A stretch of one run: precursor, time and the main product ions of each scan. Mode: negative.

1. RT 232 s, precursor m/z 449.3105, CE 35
73.0520[12] / 81.9055[14] / 83.0494[11] / 127.0395[33] / 139.0758[57] / 165.8814[14] / 233.9824[13] / 341.3044[33] / 407.3516[100].

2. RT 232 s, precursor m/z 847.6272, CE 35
167.1072[5] / 185.1172[5] / 281.2474[18] / 297.2425[12] / 465.1044[4] / 510.0444[4] / 567.3887[6] / 583.3872[6] / 698.4697[4] / 847.6274[100].

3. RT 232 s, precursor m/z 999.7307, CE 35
255.2314[100] / 311.2209[27] / 329.2316[54] / 420.1112[10] / 510.3030[10] / 521.8029[10] / 567.4616[10] / 623.4487[19] / 641.4540[14] / 711.1201[11].

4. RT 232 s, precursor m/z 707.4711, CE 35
99.0085[100] / 236.1182[48] / 268.1443[48] / 395.1133[50] / 473.9852[48] / 531.7734[49] / 589.4926[52] / 591.2421[52] / 604.2831[54] / 655.8576[53].

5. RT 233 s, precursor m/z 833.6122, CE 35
155.1068[8] / 171.1020[5] / 255.2312[9] / 281.2467[13] / 295.2266[17] / 422.4505[5] / 555.3904[9] / 569.3660[6] / 675.5430[5] / 833.6115[100].

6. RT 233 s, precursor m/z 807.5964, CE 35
100.9330[10] / 155.1068[12] / 158.9745[8] / 295.2264[5] / 597.6227[5] / 629.5182[9] / 695.2279[6] / 761.4232[9] / 761.6161[6] / 807.5956[100].

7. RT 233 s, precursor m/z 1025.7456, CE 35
171.1017[6] / 211.1323[5] / 281.2469[100] / 311.2209[26] / 329.2315[62] / 552.6442[5] / 593.4751[8] / 623.4495[7] / 641.4583[10] / 969.4346[6].

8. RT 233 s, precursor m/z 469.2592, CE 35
70.9580[18] / 105.0827[19] / 146.9530[20] / 151.9852[19] / 216.9894[18] / 228.0138[27] / 315.0612[31] / 333.0718[100] / 423.1216[57].

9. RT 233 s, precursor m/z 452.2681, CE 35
93.9277[81] / 98.0715[75] / 112.1234[82] / 126.9048[93] / 148.0117[85] / 189.1397[83] / 387.9444[93] / 399.4518[100] / 436.9126[85].

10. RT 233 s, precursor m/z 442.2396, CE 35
69.0653[100] / 94.0872[86] / 97.9341[80] / 149.1453[86] / 302.3004[82] / 427.4355[98].

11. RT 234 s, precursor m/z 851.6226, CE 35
181.1216[18] / 199.1325[44] / 225.1124[16] / 255.2314[100] / 281.2460[22] / 295.2260[53] / 555.3870[25] / 605.0156[16] / 833.6105[51] / 851.6260[66].

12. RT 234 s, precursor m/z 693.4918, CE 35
202.9392[50] / 284.8026[54] / 333.9130[55] / 466.7065[50] / 534.5552[60] / 556.6921[53] / 629.5211[100] / 647.3356[98] / 647.5287[87] / 665.9792[55].

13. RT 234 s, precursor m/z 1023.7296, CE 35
171.1020[20] / 209.1176[22] / 255.2322[17] / 281.2470[100] / 433.8945[14] / 670.7853[17] / 673.0894[16] / 739.4484[14] / 767.2557[16] / 851.9786[14].

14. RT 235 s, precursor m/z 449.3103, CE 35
94.0452[45] / 131.0868[45] / 139.0754[63] / 169.0888[44] / 176.2096[46] / 234.2543[47] / 254.8957[49] / 280.2776[55] / 337.0051[43] / 407.3518[100].

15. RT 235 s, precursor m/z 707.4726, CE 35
99.0084[76] / 99.9069[95] / 167.8870[89] / 403.7122[87] / 591.9824[100] / 641.7563[79].

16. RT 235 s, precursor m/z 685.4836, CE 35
102.9791[20] / 130.1115[18] / 143.1778[20] / 241.1720[19] / 242.0410[20] / 250.2131[19] / 310.7811[22] / 508.3253[100] / 553.9343[22] / 640.4225[42].

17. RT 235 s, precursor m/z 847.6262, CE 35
167.1069[8] / 169.1225[6] / 185.1171[6] / 255.2316[5] / 279.2311[4] / 281.2473[19] / 295.2272[5] / 297.2416[9] / 567.3868[9] / 847.6252[100].

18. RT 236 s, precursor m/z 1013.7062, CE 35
208.9627[25] / 255.2315[100] / 284.2311[21] / 385.0413[24] / 391.9688[23] / 406.3659[28] / 504.3938[26] / 857.0620[24] / 931.6812[33] / 954.5217[28].

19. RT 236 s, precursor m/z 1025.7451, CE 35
255.2313[14] / 281.2468[100] / 311.2210[27] / 329.2317[46] / 409.9652[8] / 472.4626[8] / 619.5937[10] / 675.6929[8] / 743.1038[8] / 915.8854[8].

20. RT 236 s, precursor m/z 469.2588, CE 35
84.8985[43] / 84.9188[27] / 99.8627[30] / 112.9850[33] / 315.0603[55] / 333.0723[100] / 371.3222[32] / 387.4792[29] / 423.1210[81].

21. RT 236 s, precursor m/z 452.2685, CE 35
84.9767[78] / 155.1715[70] / 334.0015[77] / 371.3086[100] / 388.8548[82] / 394.0139[68].

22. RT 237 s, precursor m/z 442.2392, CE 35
139.1456[86] / 153.9466[86] / 161.1768[100] / 376.7059[93].

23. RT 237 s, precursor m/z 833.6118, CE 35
155.1070[7] / 171.1018[6] / 217.1071[7] / 255.2318[17] / 281.2471[17] / 295.2265[15] / 555.3884[11] / 569.3657[8] / 577.5150[5] / 833.6111[100].

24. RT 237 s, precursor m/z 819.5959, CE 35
125.0962[18] / 187.0963[13] / 253.2153[8] / 255.2311[13] / 281.2464[12] / 293.2103[9] / 295.2250[14] / 496.8297[8] / 773.5539[11] / 819.5941[100].

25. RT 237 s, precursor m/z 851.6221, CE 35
199.1330[18] / 255.2316[54] / 281.2466[14] / 295.2263[26] / 300.9225[13] / 309.3770[14] / 497.1116[13] / 555.3887[21] / 833.6125[46] / 851.6319[100].

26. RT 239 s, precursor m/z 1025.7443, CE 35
281.2471[100] / 310.0662[17] / 311.2196[25] / 329.2316[50] / 417.9679[18] / 547.2137[21] / 576.0643[19] / 623.4506[20] / 640.6826[21] / 705.3607[20].

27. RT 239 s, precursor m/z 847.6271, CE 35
167.1066[6] / 185.1170[8] / 255.2318[5] / 281.2467[16] / 295.2261[4] / 297.2422[11] / 347.2131[4] / 583.3835[6] / 703.7438[4] / 847.6260[100].

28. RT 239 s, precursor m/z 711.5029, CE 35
162.8758[32] / 184.9581[30] / 186.1662[32] / 281.2489[100] / 383.1694[31] / 445.3533[33] / 597.9030[31] / 608.1862[32] / 651.8583[35] / 681.3106[34].

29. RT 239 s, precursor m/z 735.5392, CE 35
99.0081[35] / 111.0807[21] / 211.8071[16] / 281.2479[34] / 323.9695[19] / 329.7531[16] / 421.6714[20] / 457.3135[25] / 485.3449[25] / 735.5381[100].

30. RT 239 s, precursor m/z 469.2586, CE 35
111.9598[44] / 112.9851[60] / 174.8004[50] / 333.0713[90] / 381.8393[47] / 385.3862[46] / 423.1210[100].

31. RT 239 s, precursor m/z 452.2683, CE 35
67.4925[12] / 68.7662[12] / 90.3076[12] / 106.7814[11] / 116.7507[11] / 124.5464[12] / 146.0786[11] / 173.4071[100] / 241.4514[11] / 336.4069[12].

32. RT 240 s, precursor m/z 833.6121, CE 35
155.1065[8] / 225.1114[5] / 255.2314[15] / 281.2475[9] / 295.2263[17] / 540.7670[6] / 555.3877[11] / 636.4561[5] / 787.4507[6] / 833.6110[100].

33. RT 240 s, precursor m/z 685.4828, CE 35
87.8954[66] / 159.9410[63] / 168.0765[69] / 177.1829[64] / 220.1447[78] / 255.2321[96] / 262.0851[69] / 507.3174[100] / 555.4885[66] / 642.5542[84].

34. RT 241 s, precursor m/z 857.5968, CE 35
122.0635[21] / 171.1016[36] / 255.2321[40] / 280.2776[37] / 470.9306[27] / 505.3711[35] / 520.9919[28] / 615.5475[26] / 637.6387[27] / 857.6048[100].

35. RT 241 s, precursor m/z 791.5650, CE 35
97.0653[23] / 125.0963[32] / 255.2314[29] / 281.2477[41] / 293.2104[28] / 406.9491[20] / 497.3484[25] / 578.6616[23] / 773.5560[30] / 791.5687[100].

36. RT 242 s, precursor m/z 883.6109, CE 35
171.1012[47] / 172.0947[48] / 250.2974[50] / 255.2323[68] / 280.3154[55] / 281.2472[100] / 314.0322[46] / 494.1357[48] / 522.7394[49] / 608.5729[47].

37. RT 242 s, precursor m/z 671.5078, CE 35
122.8376[88] / 141.9879[94] / 243.2934[99] / 274.1859[94] / 281.9787[99] / 318.3581[100].

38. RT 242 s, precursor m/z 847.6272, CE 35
229.1050[6] / 253.1685[6] / 255.2315[9] / 272.3213[5] / 281.2475[21] / 287.7335[6] / 297.2408[9] / 380.3872[6] / 583.3834[10] / 847.6259[100].

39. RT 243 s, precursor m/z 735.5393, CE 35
99.0080[37] / 111.0807[18] / 174.9070[12] / 282.1335[12] / 288.9801[12] / 418.3957[13] / 428.1369[15] / 485.3479[14] / 486.8645[14] / 735.5380[100].

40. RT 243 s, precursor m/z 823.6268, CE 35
100.9328[5] / 125.0965[14] / 169.1227[5] / 255.2312[8] / 281.2467[7] / 297.2423[9] / 315.2523[11] / 543.3872[5] / 641.0344[5] / 823.6253[100].

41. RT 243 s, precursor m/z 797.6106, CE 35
100.9330[10] / 125.0964[24] / 158.9745[12] / 187.0971[6] / 255.2313[22] / 278.2792[7] / 315.2526[15] / 455.9862[6] / 751.5699[7] / 797.6102[100].

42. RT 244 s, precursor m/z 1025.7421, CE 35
106.0394[30] / 107.0008[31] / 115.8377[33] / 115.9091[34] / 129.0226[36] / 281.2470[100] / 461.7966[54] / 634.4360[49] / 986.5471[60].

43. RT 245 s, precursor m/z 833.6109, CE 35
203.1906[7] / 245.2143[7] / 255.2319[10] / 281.2470[20] / 295.2256[14] / 324.9323[7] / 555.3871[12] / 623.3021[7] / 661.9368[9] / 833.6104[100].

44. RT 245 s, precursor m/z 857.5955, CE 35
106.0935[36] / 184.1228[52] / 255.2307[100] / 264.7545[49] / 271.2212[46] / 635.9911[54].

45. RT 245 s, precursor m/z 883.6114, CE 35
91.0332[41] / 115.8709[55] / 131.9325[61] / 168.0366[64] / 171.1015[100] / 244.8565[68] / 299.1110[70] / 356.2137[75] / 762.3659[81] / 763.1826[81].

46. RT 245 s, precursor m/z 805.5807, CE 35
100.9330[20] / 111.0808[27] / 158.9744[23] / 255.2314[23] / 281.2467[43] / 293.2105[34] / 511.3624[35] / 523.3251[19] / 627.5182[100] / 759.6150[42].

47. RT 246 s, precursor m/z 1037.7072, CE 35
145.1042[35] / 149.0336[32] / 161.1955[37] / 281.2473[100] / 310.0077[44] / 388.1711[41] / 432.8138[49] / 443.2927[41] / 580.6486[41] / 632.8876[48].

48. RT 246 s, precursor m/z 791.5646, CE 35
97.0653[67] / 125.0965[58] / 209.2205[50] / 219.8149[50] / 255.2332[56] / 257.1344[57] / 281.2473[100] / 313.3731[59] / 421.4442[73] / 594.3492[73].

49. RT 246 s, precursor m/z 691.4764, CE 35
178.8223[13] / 235.1992[13] / 452.1218[13] / 513.9383[12] / 612.6373[13] / 627.5182[80] / 645.5289[100].

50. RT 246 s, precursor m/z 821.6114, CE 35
125.0965[21] / 187.0968[9] / 255.2321[6] / 281.2472[15] / 295.2256[6] / 297.2421[6] / 313.2367[11] / 557.3666[9] / 775.5705[13] / 821.6102[100].

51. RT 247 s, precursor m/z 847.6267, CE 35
94.9619[3] / 125.0965[5] / 215.1279[6] / 281.2465[16] / 293.2112[6] / 583.3816[7] / 847.6253[100].

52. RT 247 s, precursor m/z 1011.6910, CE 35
100.9329[49] / 167.8497[51] / 209.1166[48] / 241.9508[58] / 245.0998[49] / 255.2310[100] / 263.2597[50] / 289.8148[58] / 301.2115[60] / 572.1323[71].

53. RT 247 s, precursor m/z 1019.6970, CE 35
116.0098[49] / 124.0800[67] / 146.8589[56] / 168.1796[64] / 180.0367[67] / 269.1706[72] / 293.2108[100] / 316.0370[75] / 617.5173[89] / 834.4333[77].

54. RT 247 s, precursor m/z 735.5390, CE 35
111.0809[33] / 118.1006[14] / 157.9544[16] / 159.0155[17] / 208.0513[23] / 310.9372[24] / 354.8349[23] / 535.4798[20] / 643.0795[21] / 735.5380[100].

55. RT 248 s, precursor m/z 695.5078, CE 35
103.0823[85] / 112.1466[92] / 183.8104[100] / 382.0392[95] / 633.4083[96].

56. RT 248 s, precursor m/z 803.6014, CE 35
125.0964[16] / 151.1118[13] / 187.0965[18] / 279.2303[16] / 297.2415[27] / 320.6846[12] / 523.3594[13] / 541.3745[14] / 724.0049[12] / 803.6012[100].

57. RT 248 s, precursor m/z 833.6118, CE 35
225.1126[11] / 255.2314[15] / 281.2480[10] / 295.2258[12] / 297.2415[8] / 522.6942[10] / 568.3623[8] / 569.3621[10] / 616.9178[8] / 833.6128[100].

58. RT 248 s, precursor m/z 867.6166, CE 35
104.0392[56] / 119.8465[66] / 134.0708[54] / 147.1766[58] / 175.0409[64] / 209.0144[82] / 275.3392[80] / 301.0729[80] / 314.8824[79] / 807.5917[100].

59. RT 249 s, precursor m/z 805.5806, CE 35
111.0808[59] / 173.0805[26] / 229.1070[27] / 281.2468[42] / 293.2107[68] / 511.3611[43] / 523.3251[42] / 627.5184[100] / 759.6147[43] / 805.5810[26].

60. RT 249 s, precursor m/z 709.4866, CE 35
108.0213[38] / 126.8766[34] / 151.8614[33] / 224.0218[38] / 281.2491[100] / 331.7881[38] / 679.3063[43].

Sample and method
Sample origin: Homo sapiens
Instrument: Obitrap ID-X Tribrid
Study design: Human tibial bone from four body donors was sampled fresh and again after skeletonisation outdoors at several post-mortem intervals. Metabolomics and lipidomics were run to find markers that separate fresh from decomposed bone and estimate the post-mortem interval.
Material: tibial bone
Time: 872 days post-mortem
Decomposition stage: Skeletonised
Clinical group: deceased body donor
Method: HILIC, negative ESI, metabolomics
Project: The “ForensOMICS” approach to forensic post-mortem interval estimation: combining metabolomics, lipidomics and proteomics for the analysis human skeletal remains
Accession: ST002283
